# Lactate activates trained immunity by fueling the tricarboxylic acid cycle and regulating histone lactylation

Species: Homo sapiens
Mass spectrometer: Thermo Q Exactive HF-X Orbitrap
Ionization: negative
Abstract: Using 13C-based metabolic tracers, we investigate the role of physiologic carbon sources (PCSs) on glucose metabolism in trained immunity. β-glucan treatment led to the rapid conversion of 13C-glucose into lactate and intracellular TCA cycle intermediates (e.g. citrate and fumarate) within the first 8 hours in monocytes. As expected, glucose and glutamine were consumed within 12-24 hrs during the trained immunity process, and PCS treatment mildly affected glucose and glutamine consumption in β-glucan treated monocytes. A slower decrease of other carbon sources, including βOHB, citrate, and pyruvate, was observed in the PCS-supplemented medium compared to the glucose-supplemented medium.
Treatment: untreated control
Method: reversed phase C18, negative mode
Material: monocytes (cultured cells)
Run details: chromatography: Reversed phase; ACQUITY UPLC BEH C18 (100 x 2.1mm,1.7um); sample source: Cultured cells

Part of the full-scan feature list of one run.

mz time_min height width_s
443.168 8.20 2.4e3 3
432.224 8.20 1.9e3 2
611.287 8.20 3.2e3 5
496.275 8.21 5.8e3 4
394.186 8.21 5.0e3 3
395.206 8.21 4.9e3 4
453.238 8.21 2.5e3 5
549.378 8.21 2.3e3 3
451.066 8.21 2.3e3 2
625.421 8.21 2.0e3 3
621.441 8.21 2.0e3 6
527.396 8.21 2.0e3 2
455.138 8.21 1.9e3 4
641.485 8.22 9.1e3 7
460.238 8.22 5.2e3 4
581.243 8.22 4.1e3 4
419.129 8.22 3.5e3 2
441.111 8.22 3.0e3 2
601.408 8.22 2.9e3 3
535.152 8.22 2.7e3 2
478.228 8.22 2.5e3 4
454.228 8.22 5.2e3 3
405.107 8.22 3.8e3 4
487.116 8.22 2.6e3 2
523.126 8.22 2.2e3 7
516.273 8.22 2.1e3 2
435.154 8.22 2.1e3 2
563.317 8.22 2.0e3 3
508.365 8.22 2.0e3 2
591.115 8.22 1.9e3 5
525.381 8.22 1.8e3 2
528.301 8.23 2.2e3 4
463.194 8.23 2.2e3 7
517.296 8.24 3.1e3 4
406.234 8.24 2.0e3 10
488.270 8.24 1.9e3 3
410.183 8.24 1.8e3 11
396.186 8.24 9.2e3 4
515.269 8.24 5.5e3 3
609.272 8.24 3.2e3 4
